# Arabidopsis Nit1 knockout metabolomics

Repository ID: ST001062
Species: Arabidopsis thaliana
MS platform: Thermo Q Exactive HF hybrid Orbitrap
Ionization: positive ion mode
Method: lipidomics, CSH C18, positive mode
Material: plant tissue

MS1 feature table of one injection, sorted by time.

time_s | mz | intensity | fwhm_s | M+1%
654 | 135.0840 | 3.3e5 | 24 | -
655 | 279.1739 | 4.4e5 | 14 | -
655 | 276.1991 | 3.3e5 | 57 | -
656 | 163.1331 | 1.9e6 | 16 | -
656 | 983.8198 | 5.1e5 | 3 | -
656 | 984.8233 | 5.1e5 | 3 | 60
657 | 978.8648 | 1.5e6 | 3 | 74
657 | 890.7635 | 6.9e5 | 4 | 46
657 | 939.9131 | 6.6e5 | 4 | 66
657 | 897.8608 | 3.7e5 | 3 | -
657 | 873.7830 | 3.6e5 | 4 | -
658 | 868.8281 | 8.3e5 | 4 | -
658 | 981.8708 | 3.4e5 | 3 | -
659 | 214.0343 | 4.2e5 | 9 | -
659 | 830.7771 | 7.6e5 | 3 | 71
659 | 908.8221 | 3.7e5 | 3 | 48
661 | 214.1089 | 3.3e5 | 3 | -
662 | 845.7944 | 5.7e5 | 4 | -
662 | 849.7477 | 5.0e5 | 4 | -
662 | 214.0702 | 4.0e5 | 4 | -
663 | 562.5358 | 5.6e5 | 4 | 51
663 | 844.7921 | 8.8e5 | 4 | -
663 | 395.3677 | 4.3e5 | 4 | 32
663 | 839.7055 | 3.6e5 | 4 | 62
663 | 369.3524 | 3.5e5 | 3 | -
663 | 327.3049 | 3.5e5 | 3 | -
664 | 823.7317 | 3.6e6 | 4 | 64
664 | 463.4305 | 3.5e5 | 5 | -
664 | 150.0269 | 3.9e6 | 9 | -
664 | 352.2488 | 5.3e5 | 103 | -
664 | 130.1614 | 4.5e5 | 11 | -
666 | 214.0707 | 4.1e5 | 4 | -
667 | 908.8220 | 5.4e5 | 3 | 65
668 | 214.1090 | 3.1e5 | 14 | -
668 | 130.1616 | 4.7e5 | 1 | -
668 | 214.1447 | 3.5e5 | 4 | -
669 | 1025.8312 | 2.3e6 | 8 | 73
669 | 823.7317 | 2.1e6 | 4 | 59
669 | 747.6089 | 1.3e6 | 5 | 46
669 | 562.5356 | 9.7e5 | 4 | 39
669 | 948.8540 | 5.2e5 | 4 | 61
669 | 327.3050 | 4.4e5 | 3 | -
669 | 1090.9536 | 4.0e5 | 2 | 85
669 | 1047.8913 | 3.7e5 | 5 | 49
669 | 1046.8925 | 3.1e5 | 2 | -
669 | 163.1331 | 1.7e6 | 5 | -
670 | 214.0743 | 7.5e5 | 20 | -
670 | 214.0315 | 4.0e5 | 14 | -
671 | 131.1626 | 2.9e6 | 12 | -
671 | 1000.8494 | 5.5e5 | 2 | 57
671 | 121.0286 | 4.5e5 | 12 | -
671 | 371.2407 | 4.0e5 | 6 | -
671 | 211.1938 | 3.6e5 | 14 | -
673 | 214.1481 | 4.1e5 | 39 | -
673 | 279.1739 | 4.6e5 | 33 | -
675 | 279.1453 | 4.5e5 | 42 | -
675 | 130.1616 | 4.5e5 | 5 | -
676 | 163.1331 | 1.7e6 | 4 | 12
676 | 135.0840 | 3.7e5 | 16 | -
678 | 727.6377 | 2.8e6 | 4 | 58
678 | 1006.8964 | 6.5e5 | 3 | 92
679 | 149.0172 | 4.1e5 | 15 | -
680 | 265.1440 | 3.4e5 | 11 | -
680 | 214.0708 | 4.1e5 | 12 | -
680 | 142.0042 | 3.6e5 | 5 | -
681 | 226.9517 | 1.1e6 | 162 | -
682 | 281.1654 | 1.4e6 | 249 | -
682 | 858.8077 | 9.0e5 | 3 | 56
682 | 323.1970 | 7.7e5 | 78 | -
682 | 369.3524 | 5.0e5 | 4 | 34
682 | 303.1473 | 3.9e5 | 17 | -
682 | 258.1502 | 3.8e5 | 5 | -
682 | 863.7621 | 3.3e5 | 4 | 67
682 | 283.2748 | 3.2e5 | 39 | -
683 | 317.1153 | 8.2e5 | 17 | 23
683 | 898.8372 | 4.1e5 | 3 | 63
683 | 206.8942 | 3.2e5 | 4 | -
685 | 149.0307 | 3.2e5 | 11 | -
685 | 209.0812 | 2.0e6 | 4 | 13
685 | 191.0706 | 1.5e6 | 6 | -
685 | 414.2701 | 1.3e6 | 29 | 16
685 | 910.8391 | 1.1e6 | 2 | 50
685 | 380.2799 | 9.2e5 | 77 | -
685 | 167.0341 | 7.3e5 | 6 | -
685 | 579.2940 | 5.6e5 | 8 | -
685 | 338.3421 | 4.9e5 | 23 | -
685 | 171.1494 | 4.9e5 | 255 | -
685 | 915.7936 | 3.9e5 | 2 | 61
685 | 225.2095 | 3.8e5 | 14 | -
685 | 435.3221 | 3.7e5 | 3 | -
685 | 545.5091 | 1.0e6 | 4 | 42
685 | 846.8077 | 8.6e5 | 4 | 56
685 | 492.4053 | 5.1e5 | 43 | -
685 | 691.4197 | 3.3e5 | 2 | -
686 | 851.7630 | 6.1e5 | 4 | 70
687 | 218.9201 | 3.7e5 | 138 | -
688 | 214.1056 | 7.1e5 | 32 | -
688 | 214.0708 | 4.2e5 | 11 | -
688 | 188.0551 | 8.5e5 | 254 | -
688 | 214.1454 | 3.5e5 | 6 | -
689 | 214.9531 | 3.1e5 | 3 | -
689 | 213.2321 | 3.1e5 | 3 | -
690 | 976.8861 | 7.4e5 | 3 | 64
690 | 236.0724 | 2.1e6 | 20 | -
690 | 149.0168 | 4.0e5 | 11 | -
690 | 135.0840 | 3.5e5 | 14 | -
691 | 214.0344 | 4.1e5 | 10 | -
691 | 880.8327 | 3.5e5 | 3 | 56
691 | 1048.9058 | 3.2e5 | 3 | 85
691 | 216.9230 | 1.2e6 | 137 | -
691 | 132.1385 | 6.6e5 | 188 | -
692 | 130.1618 | 4.7e5 | 7 | -
693 | 545.5090 | 8.6e5 | 4 | 48
693 | 851.7633 | 3.7e5 | 2 | -
694 | 214.1460 | 4.0e5 | 8 | -
696 | 1058.9994 | 3.8e5 | 4 | -
697 | 160.0230 | 7.3e5 | 74 | -
697 | 214.0742 | 6.2e5 | 10 | -
698 | 1060.0030 | 3.4e5 | 4 | -
698 | 214.0318 | 3.3e5 | 3 | -
698 | 532.4398 | 4.3e5 | 6 | -
699 | 752.7285 | 4.2e5 | 2 | -
700 | 203.1797 | 2.9e6 | 5 | -
700 | 259.2424 | 2.6e6 | 4 | -
700 | 149.1327 | 2.4e6 | 5 | -
700 | 369.3090 | 2.2e6 | 3 | -
700 | 271.2421 | 1.0e6 | 2 | -
700 | 162.1360 | 9.1e5 | 4 | -
700 | 751.7087 | 8.2e5 | 5 | -
700 | 370.2239 | 6.0e5 | 3 | -
700 | 447.3475 | 5.9e5 | 9 | -
700 | 220.2143 | 5.6e5 | 5 | -
700 | 159.1171 | 5.2e5 | 3 | -
700 | 738.7011 | 4.9e5 | 5 | -
700 | 181.6773 | 4.0e5 | 4 | -
700 | 135.1170 | 3.4e6 | 5 | -
700 | 261.2580 | 7.2e5 | 4 | -
700 | 131.0856 | 4.5e5 | 4 | -
701 | 217.1953 | 1.8e6 | 4 | -
701 | 201.1640 | 1.1e6 | 3 | -
701 | 163.1483 | 1.1e6 | 3 | -
701 | 241.1953 | 6.1e5 | 4 | -
701 | 257.2267 | 3.9e6 | 4 | 21
701 | 707.6716 | 3.2e6 | 4 | 48
701 | 181.1761 | 2.9e6 | 4 | -
701 | 386.3782 | 2.6e6 | 5 | 31
701 | 219.2110 | 2.5e6 | 5 | -
701 | 181.4218 | 2.4e6 | 4 | -
701 | 189.1640 | 2.2e6 | 4 | 10
701 | 287.2737 | 2.1e6 | 3 | -
701 | 233.2267 | 2.1e6 | 3 | 12
701 | 285.2580 | 1.9e6 | 3 | -
701 | 215.1798 | 1.9e6 | 4 | -
701 | 313.2892 | 1.8e6 | 4 | 17
701 | 247.2424 | 1.7e6 | 4 | -
701 | 181.4269 | 1.6e6 | 4 | -
701 | 205.1954 | 1.6e6 | 4 | -
701 | 229.1953 | 1.6e6 | 5 | 17
701 | 273.2580 | 1.5e6 | 4 | -
701 | 304.2095 | 1.4e6 | 2 | -
701 | 378.1790 | 1.4e6 | 2 | -
701 | 725.6249 | 1.3e6 | 4 | -
701 | 745.6272 | 1.3e6 | 7 | -
701 | 367.4083 | 1.2e6 | 3 | -
701 | 133.1013 | 1.2e6 | 5 | -
701 | 245.2267 | 1.1e6 | 3 | -
701 | 301.2892 | 1.0e6 | 5 | -
701 | 299.2737 | 8.7e5 | 3 | -
701 | 193.1954 | 8.0e5 | 3 | -
701 | 367.3369 | 7.4e5 | 2 | -
701 | 179.1797 | 6.8e5 | 5 | -
701 | 145.1014 | 5.5e5 | 5 | -
701 | 128.0622 | 4.3e5 | 4 | -
701 | 749.1327 | 3.6e5 | 2 | -
701 | 249.2579 | 3.3e5 | 4 | -
702 | 737.6953 | 9.6e5 | 2 | -
702 | 730.0895 | 3.5e5 | 3 | -
702 | 752.7264 | 5.8e5 | 1 | -
703 | 746.6308 | 7.9e5 | 2 | -
703 | 308.2076 | 4.6e5 | 3 | -
703 | 214.0348 | 3.4e5 | 3 | -
705 | 886.8383 | 1.1e6 | 3 | 65
705 | 926.8703 | 3.4e5 | 2 | 74
706 | 216.9230 | 1.0e6 | 11 | -
706 | 324.2172 | 9.5e5 | 20 | 22
706 | 978.9060 | 8.9e5 | 3 | 95
706 | 317.1152 | 7.8e5 | 12 | -
706 | 579.2935 | 4.8e5 | 9 | -
706 | 130.1615 | 4.4e5 | 4 | -
706 | 218.9201 | 3.1e5 | 8 | -
707 | 226.9516 | 7.9e5 | 16 | -
708 | 213.1912 | 5.7e5 | 2 | -
708 | 149.0161 | 3.9e5 | 7 | -
708 | 545.5089 | 5.2e5 | 4 | 37
708 | 874.8392 | 5.0e5 | 4 | 53
708 | 383.3677 | 4.4e5 | 4 | -
709 | 214.0803 | 1.4e6 | 4 | -
710 | 908.8657 | 8.7e5 | 4 | 58
710 | 213.1894 | 5.9e5 | 5 | -
710 | 913.8197 | 4.0e5 | 3 | 50
